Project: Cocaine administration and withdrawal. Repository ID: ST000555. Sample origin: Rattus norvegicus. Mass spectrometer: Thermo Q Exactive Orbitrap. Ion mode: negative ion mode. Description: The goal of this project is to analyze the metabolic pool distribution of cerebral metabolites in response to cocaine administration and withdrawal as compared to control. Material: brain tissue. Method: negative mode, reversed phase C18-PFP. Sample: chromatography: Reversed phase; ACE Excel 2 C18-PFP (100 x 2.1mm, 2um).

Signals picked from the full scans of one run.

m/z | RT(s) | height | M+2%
615.4 | 264 | 7.9e3 | -
365.2 | 264 | 5.8e3 | -
331.2 | 265 | 2.2e4 | -
313.1 | 265 | 5.9e3 | -
297.2 | 265 | 1.5e4 | -
346.2 | 265 | 1.4e4 | -
330.1 | 265 | 7.3e3 | -
875.5 | 266 | 7.7e3 | -
350.3 | 266 | 6.0e3 | -
955.2 | 266 | 1.2e4 | -
970.7 | 267 | 2.1e4 | -
808.7 | 267 | 9.4e3 | -
187.1 | 267 | 9.3e3 | -
493.3 | 268 | 2.5e4 | -
235.2 | 268 | 2.2e4 | -
304.2 | 268 | 1.7e4 | -
466.3 | 268 | 1.2e4 | -
239.1 | 268 | 1.1e4 | -
467.3 | 268 | 6.0e3 | -
338.2 | 269 | 7.6e3 | -
356.5 | 269 | 6.9e3 | -
354.2 | 269 | 7.5e3 | -
776.6 | 270 | 1.0e4 | -
955.9 | 270 | 7.4e3 | -
447.3 | 270 | 6.3e3 | -
493.2 | 271 | 3.8e4 | -
515.3 | 271 | 2.5e4 | 11
235.3 | 271 | 2.5e4 | -
528.4 | 271 | 1.2e4 | -
598.9 | 271 | 1.1e4 | -
449.3 | 271 | 8.7e3 | -
621.2 | 271 | 6.8e3 | -
390.3 | 271 | 6.7e3 | -
392.3 | 272 | 3.2e4 | 11
355.3 | 272 | 2.0e4 | -
166.1 | 272 | 1.5e4 | -
424.3 | 272 | 1.3e4 | -
356.4 | 272 | 1.1e4 | -
439.0 | 272 | 8.0e3 | -
461.2 | 272 | 7.5e3 | -
367.2 | 272 | 8.8e3 | -
444.3 | 273 | 2.8e4 | -
268.1 | 273 | 8.1e3 | -
607.4 | 273 | 8.0e3 | -
951.9 | 273 | 1.9e4 | -
436.2 | 273 | 8.2e3 | -
952.3 | 274 | 1.5e4 | -
761.3 | 274 | 9.6e3 | 30
341.2 | 274 | 8.2e3 | 22
792.0 | 274 | 5.6e3 | -
174.2 | 274 | 1.0e4 | -
951.5 | 274 | 9.2e3 | -
211.1 | 275 | 1.9e4 | -
246.1 | 275 | 1.9e4 | -
450.3 | 275 | 8.2e3 | -
505.4 | 275 | 6.7e3 | -
215.2 | 275 | 1.5e4 | -
283.2 | 275 | 1.0e4 | -
247.1 | 275 | 6.6e3 | -
403.3 | 276 | 1.3e4 | -
307.2 | 276 | 1.0e4 | -
262.1 | 277 | 9.2e3 | -
357.3 | 277 | 6.3e3 | -
419.1 | 277 | 6.5e3 | -
407.3 | 277 | 6.0e3 | -
239.2 | 278 | 4.1e4 | -
334.5 | 278 | 1.4e4 | -
187.2 | 278 | 6.9e3 | -
621.5 | 278 | 2.3e4 | -
643.4 | 278 | 8.2e3 | -
226.1 | 278 | 7.2e3 | -
310.4 | 278 | 6.5e3 | -
587.0 | 279 | 3.5e4 | 17
609.3 | 279 | 2.2e4 | 15
398.8 | 279 | 1.7e4 | -
631.2 | 279 | 1.3e4 | 25
416.4 | 279 | 9.1e3 | -
463.4 | 279 | 8.7e3 | -
421.1 | 279 | 7.6e3 | -
586.2 | 279 | 7.2e3 | -
653.2 | 279 | 6.6e3 | -
736.5 | 279 | 6.6e3 | -
221.2 | 279 | 5.6e3 | -
299.3 | 280 | 2.0e4 | -
689.1 | 280 | 1.0e4 | -
926.8 | 280 | 8.7e3 | -
649.2 | 280 | 8.5e3 | -
671.2 | 280 | 7.4e3 | -
650.4 | 280 | 7.4e3 | -
351.2 | 280 | 7.1e3 | -
338.3 | 280 | 6.5e3 | -
965.0 | 280 | 6.4e3 | -
460.5 | 280 | 6.0e3 | -
474.5 | 280 | 5.9e3 | -
416.9 | 280 | 2.7e4 | -
439.2 | 280 | 1.8e4 | -
667.3 | 280 | 1.3e4 | -
405.3 | 280 | 9.7e3 | -
391.2 | 280 | 7.7e3 | -
644.6 | 280 | 6.7e3 | -
373.2 | 280 | 6.2e3 | -
938.3 | 280 | 6.0e3 | -
375.1 | 281 | 6.7e3 | -
651.3 | 281 | 6.4e3 | -
376.4 | 281 | 6.3e3 | -
545.2 | 281 | 6.0e3 | -
414.4 | 281 | 7.1e3 | -
593.2 | 281 | 5.6e3 | -
999.5 | 282 | 1.5e4 | -
272.8 | 282 | 8.1e3 | -
357.2 | 282 | 1.7e4 | -
334.7 | 282 | 1.1e4 | -
167.0 | 282 | 1.1e4 | -
269.1 | 282 | 7.2e3 | -
364.3 | 283 | 2.2e4 | -
441.0 | 283 | 8.1e3 | -
382.3 | 283 | 7.1e3 | -
448.1 | 283 | 5.6e3 | -
998.5 | 283 | 7.4e3 | -
315.2 | 284 | 1.5e4 | -
440.3 | 284 | 8.0e3 | -
271.2 | 284 | 7.0e3 | -
487.8 | 284 | 7.2e3 | -
206.8 | 284 | 6.7e3 | -
301.2 | 285 | 1.2e4 | -
370.4 | 285 | 6.5e3 | -
440.4 | 286 | 8.4e3 | -
438.3 | 286 | 5.7e3 | -
226.1 | 286 | 5.6e3 | -
484.5 | 286 | 6.0e3 | -
356.2 | 287 | 1.8e4 | -
425.2 | 287 | 1.5e4 | 22
213.2 | 287 | 1.3e4 | -
320.2 | 287 | 9.4e3 | -
303.2 | 287 | 8.0e3 | -
193.1 | 287 | 7.2e3 | -
362.9 | 288 | 1.8e4 | -
250.8 | 288 | 1.1e4 | -
359.2 | 288 | 4.0e4 | -
502.3 | 288 | 9.7e3 | -
972.5 | 288 | 8.3e3 | -
374.2 | 289 | 3.3e4 | -
227.2 | 289 | 2.0e4 | -
348.1 | 289 | 9.6e3 | -
466.0 | 289 | 5.9e3 | -
350.2 | 289 | 5.6e3 | -
505.9 | 289 | 2.3e4 | 19
527.5 | 289 | 1.3e4 | -
325.3 | 289 | 6.9e3 | -
283.3 | 289 | 1.0e4 | -
209.1 | 289 | 7.4e3 | -
611.4 | 289 | 6.0e3 | -
317.2 | 290 | 2.1e4 | -
406.3 | 290 | 1.9e4 | -
405.3 | 290 | 1.0e4 | -
402.2 | 290 | 9.0e3 | -
428.3 | 290 | 6.2e3 | -
512.3 | 290 | 5.7e3 | -
367.3 | 290 | 7.1e3 | -
899.1 | 290 | 7.1e3 | -
345.5 | 291 | 2.7e4 | -
344.5 | 291 | 2.1e4 | -
343.5 | 291 | 1.5e4 | -
342.5 | 291 | 1.1e4 | -
341.5 | 291 | 6.7e3 | -
172.1 | 291 | 6.3e3 | -
999.8 | 291 | 3.3e4 | -
335.2 | 292 | 3.4e4 | -
156.2 | 292 | 2.9e4 | -
857.1 | 292 | 2.2e4 | -
453.3 | 292 | 1.3e4 | -
441.3 | 292 | 9.7e3 | -
419.1 | 292 | 9.6e3 | -
388.3 | 292 | 7.3e3 | -
316.3 | 292 | 7.1e3 | -
454.3 | 292 | 6.5e3 | -
418.4 | 292 | 5.8e3 | -
213.1 | 292 | 3.4e4 | -
693.5 | 292 | 1.6e4 | -
915.0 | 292 | 1.6e4 | -
337.3 | 292 | 1.3e4 | -
762.4 | 292 | 1.1e4 | -
392.3 | 292 | 6.5e3 | -
298.3 | 293 | 1.3e4 | -
239.2 | 293 | 9.7e3 | -
477.3 | 293 | 7.2e3 | -
287.2 | 293 | 2.7e4 | -
455.4 | 293 | 2.4e4 | -
383.3 | 293 | 7.8e3 | -
837.8 | 293 | 6.6e3 | -
397.3 | 294 | 4.2e4 | -
481.2 | 294 | 9.9e3 | -
386.3 | 294 | 7.5e3 | -
394.3 | 294 | 6.9e3 | -
502.9 | 294 | 5.7e3 | -
416.4 | 294 | 5.6e3 | -
229.1 | 294 | 2.0e4 | -
958.2 | 294 | 1.3e4 | -
357.3 | 294 | 1.1e4 | -
491.3 | 294 | 9.9e3 | -
